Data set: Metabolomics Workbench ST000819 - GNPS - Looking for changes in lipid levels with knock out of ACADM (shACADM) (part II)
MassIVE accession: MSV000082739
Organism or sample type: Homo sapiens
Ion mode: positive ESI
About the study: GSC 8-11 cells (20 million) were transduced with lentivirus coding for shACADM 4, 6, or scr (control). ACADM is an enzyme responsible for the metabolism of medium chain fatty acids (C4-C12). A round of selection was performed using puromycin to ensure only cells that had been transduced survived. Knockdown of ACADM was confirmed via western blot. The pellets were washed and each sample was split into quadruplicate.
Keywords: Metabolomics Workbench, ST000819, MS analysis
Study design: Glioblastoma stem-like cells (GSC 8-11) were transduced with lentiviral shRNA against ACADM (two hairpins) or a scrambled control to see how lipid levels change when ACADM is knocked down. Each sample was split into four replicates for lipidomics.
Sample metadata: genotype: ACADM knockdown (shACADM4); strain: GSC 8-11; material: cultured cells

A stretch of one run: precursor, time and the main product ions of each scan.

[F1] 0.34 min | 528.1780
<pre>
112.8916 (0.076)
128.0474 (0.047)
160.0369 (0.232)
174.0514 (0.138)
261.0788 (0.087)
263.1118 (0.053)
309.1151 (0.378)
320.7060 (0.062)
353.1045 (1.000)
510.1495 (0.087)
</pre>

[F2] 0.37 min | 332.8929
<pre>
136.9400 (1.000)
234.9163 (0.583)
332.8943 (0.258)
</pre>

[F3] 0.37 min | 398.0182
<pre>
112.8963 (0.062)
218.0392 (0.118)
234.0133 (1.000)
249.9879 (0.390)
267.9819 (0.128)
300.0034 (0.344)
300.1279 (0.062)
316.0178 (0.385)
323.9232 (0.061)
398.0208 (0.526)
</pre>

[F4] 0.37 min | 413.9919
<pre>
151.9522 (0.030)
234.0132 (0.342)
249.9865 (1.000)
250.0474 (0.036)
284.0998 (0.027)
315.9595 (0.036)
316.0170 (0.258)
331.9352 (0.027)
331.9934 (0.365)
413.9936 (0.477)
</pre>

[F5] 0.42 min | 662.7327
<pre>
292.8737 (0.335)
294.8700 (0.324)
316.9227 (0.223)
466.7713 (0.283)
466.7918 (0.250)
564.7592 (0.938)
564.8979 (0.278)
602.7037 (0.231)
602.8535 (0.321)
662.7315 (1.000)
</pre>

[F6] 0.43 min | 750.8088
<pre>
292.8743 (0.393)
316.9231 (0.142)
425.1353 (0.104)
472.8493 (0.327)
554.8635 (0.139)
570.8171 (0.133)
570.8445 (0.136)
586.8062 (0.101)
652.8489 (0.206)
750.8128 (1.000)
</pre>

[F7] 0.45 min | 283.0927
<pre>
91.0560 (0.067)
114.9597 (0.149)
119.0480 (0.380)
163.0330 (0.070)
209.0511 (0.068)
227.0838 (0.071)
247.1000 (0.130)
247.1672 (0.087)
265.1112 (0.090)
283.0913 (1.000)
</pre>

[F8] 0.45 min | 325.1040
<pre>
112.8958 (0.018)
139.0152 (0.023)
144.9300 (0.025)
160.9019 (0.097)
195.0402 (0.020)
208.1696 (0.039)
243.0736 (0.028)
265.0234 (0.023)
278.0925 (0.025)
325.1052 (1.000)
</pre>

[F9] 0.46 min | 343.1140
<pre>
112.8956 (0.041)
137.0360 (0.031)
178.8710 (0.031)
201.1595 (0.038)
213.0536 (0.045)
245.1142 (0.118)
260.9297 (0.055)
261.1124 (0.078)
269.0764 (0.035)
343.1134 (1.000)
</pre>

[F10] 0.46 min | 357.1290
<pre>
112.8939 (0.017)
114.8941 (0.017)
136.9416 (0.028)
176.8728 (0.036)
180.0550 (0.046)
227.0681 (0.040)
275.1043 (0.018)
296.9194 (0.017)
340.1594 (0.023)
357.1306 (1.000)
</pre>

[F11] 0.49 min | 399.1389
<pre>
136.9412 (0.446)
218.9433 (0.279)
234.9172 (0.087)
269.0780 (0.062)
300.9460 (0.369)
316.9207 (0.226)
317.0569 (0.043)
339.0597 (0.033)
339.1363 (0.098)
399.1432 (1.000)
</pre>

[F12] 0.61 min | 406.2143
<pre>
105.0701 (0.136)
106.0740 (0.109)
121.0642 (0.112)
122.0678 (0.064)
123.0746 (0.045)
212.1176 (0.037)
265.1455 (0.032)
269.1273 (0.055)
389.1835 (1.000)
406.2110 (0.423)
</pre>
